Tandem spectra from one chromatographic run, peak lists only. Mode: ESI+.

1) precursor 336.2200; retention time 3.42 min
mass/charge: 81.070 93.070 95.086 107.086 109.101 121.101 124.076 133.101 147.117 255.214 271.205 272.209 273.225 289.215 290.219 306.213 317.217 318.220
Abundance: 78 80 94 81 77 97 91 64 100 60 61 58 71 83 88 56 62 63

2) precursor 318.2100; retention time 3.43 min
mass/charge: 81.070 95.085 107.086 109.101 121.101 131.086 145.101 146.105 147.117 148.076 166.086 187.148 194.081 253.195 255.210 271.205 299.199 318.212
Abundance: 34 33 35 36 31 28 47 30 32 44 52 45 36 43 29 33 33 100

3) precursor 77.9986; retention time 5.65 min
mass/charge: 52.019 53.003 54.011 55.019 60.041 61.011 63.998 72.937
Abundance: 100 3 5 13 2 4 15 48

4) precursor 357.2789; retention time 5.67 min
mass/charge: 81.070 83.086 93.070 95.085 107.085 109.101 121.101 133.103 135.117 147.119 149.132 161.135 165.002 168.994 209.026 215.179 227.055 357.278
Abundance: 36 18 20 40 27 29 26 18 33 22 27 22 43 22 30 27 18 100

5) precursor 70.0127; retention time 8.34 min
mass/charge: 56.965 58.505 67.510
Abundance: 100 3 19

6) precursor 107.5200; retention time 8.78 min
mass/charge: 67.030 67.055 67.935 72.937 77.001 79.055 85.008 86.006 87.005 88.004 90.948 95.012 97.009
Abundance: 3 3 17 6 5 4 4 100 2 15 3 17 18

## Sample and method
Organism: Mus musculus
MS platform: Q Exactive
Genotype: Ldlr knockout
Method: RPLC positive mode Q Exactive
Medium: high-fat diet
Health: obstructive sleep apnea model
Time: age 13.5 weeks
Treatment: intermittent hypoxia and hypercapnia
Material: feces
Study: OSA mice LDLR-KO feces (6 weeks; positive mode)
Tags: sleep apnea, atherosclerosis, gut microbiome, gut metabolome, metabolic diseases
